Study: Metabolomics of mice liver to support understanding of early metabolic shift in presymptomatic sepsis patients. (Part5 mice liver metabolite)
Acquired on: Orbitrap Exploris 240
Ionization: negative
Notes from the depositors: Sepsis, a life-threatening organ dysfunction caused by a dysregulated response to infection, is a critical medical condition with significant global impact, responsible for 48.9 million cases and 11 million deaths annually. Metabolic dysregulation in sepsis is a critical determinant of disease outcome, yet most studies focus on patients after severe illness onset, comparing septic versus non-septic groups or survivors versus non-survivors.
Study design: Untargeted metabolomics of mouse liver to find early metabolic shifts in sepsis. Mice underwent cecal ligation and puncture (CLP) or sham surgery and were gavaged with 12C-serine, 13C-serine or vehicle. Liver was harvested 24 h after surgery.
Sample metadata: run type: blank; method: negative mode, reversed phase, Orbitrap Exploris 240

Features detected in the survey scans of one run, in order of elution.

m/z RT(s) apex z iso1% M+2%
184.878 385 2.6e4 - - -
365.884 385 2.6e4 - - -
263.853 385 2.6e4 - - -
244.884 385 2.6e4 - - -
500.784 385 2.5e4 - - -
131.071 385 2.3e4 - - -
273.827 385 2.2e4 - - -
193.857 387 6.6e4 - - -
269.877 387 5.9e4 - - -
120.908 387 2.3e4 - - -
213.964 388 9.4e4 - - -
280.869 388 2.3e4 - - -
269.975 389 7.8e4 - - -
159.869 389 6.0e4 - - -
305.952 389 3.8e4 - - -
340.836 389 3.1e4 - - -
178.865 389 2.7e4 - - -
307.949 389 2.4e4 - - -
174.865 390 3.6e4 - - -
176.906 390 2.5e4 - - -
271.166 391 5.5e4 - - -
210.884 391 5.1e4 - - -
394.817 391 3.5e4 - - -
180.862 391 2.5e4 - - -
679.705 391 2.4e4 - - -
257.049 392 6.0e4 - - -
184.856 392 5.2e4 - - -
280.825 392 2.7e4 - - -
199.851 392 3.0e4 - - -
222.902 392 2.8e4 - - -
159.878 394 3.2e4 - - -
505.802 394 2.9e4 - - -
195.837 394 2.9e4 - - -
237.931 395 2.9e4 - - -
271.835 395 2.8e4 - - -
84.991 395 2.4e4 - - -
556.764 395 2.3e4 - - -
208.977 395 2.3e4 - - -
185.875 395 8.3e4 - - -
125.899 395 6.0e4 - - -
174.829 395 4.2e4 - - -
294.870 395 2.8e4 - - -
293.897 395 2.8e4 - - -
176.979 395 2.7e4 - - -
295.894 395 2.6e4 - - -
165.933 395 2.4e4 - - -
176.875 395 2.4e4 - - -
608.735 395 2.3e4 - - -
303.926 396 3.4e4 - - -
252.881 397 2.9e4 - - -
346.864 397 2.3e4 - - -
200.851 398 2.8e4 - - -
349.932 399 2.4e4 - - -
102.934 400 6.1e4 - - -
159.066 400 4.3e4 - - -
121.905 401 8.6e4 - - -
281.902 401 5.6e4 - - -
165.894 401 4.4e4 - - -
195.904 401 4.0e4 - - -
220.814 401 3.7e4 - - -
218.817 401 3.7e4 - - -
88.933 401 3.0e4 - - -
124.891 401 2.8e4 - - -
162.933 401 2.7e4 - - -
106.944 401 2.3e4 - - -
316.801 403 9.0e4 - - -
204.897 403 4.5e4 - - -
269.838 403 3.8e4 - - -
280.869 403 2.8e4 - - -
266.896 403 2.6e4 - - -
204.974 404 2.3e4 - - -
274.960 404 3.7e4 - - -
173.876 404 3.2e4 - - -
299.825 404 2.9e4 - - -
121.029 405 7.2e4 - - -
608.735 405 3.0e4 - - -
156.895 405 2.7e4 - - -
134.914 405 2.5e4 - - -
235.858 406 1.0e5 - - -
214.867 406 9.3e4 - - -
223.901 406 8.1e4 - - -
207.012 406 5.3e4 - - -
214.880 406 3.6e4 - - -
161.894 406 3.4e4 - - -
290.854 406 2.4e4 - - -
222.985 406 3.1e4 - - -
102.934 407 5.4e4 - - -
134.875 407 3.7e4 - - -
256.867 407 3.7e4 - - -
195.913 407 2.3e4 - - -
159.897 408 9.1e4 - - -
150.876 408 8.2e4 - - -
193.839 408 4.7e4 - - -
265.877 408 3.5e4 - - -
495.791 408 2.6e4 - - -
178.904 408 4.0e4 - - -
321.841 408 2.8e4 - - -
355.850 408 2.4e4 - - -
294.954 408 2.3e4 - - -
237.855 408 2.2e4 - - -
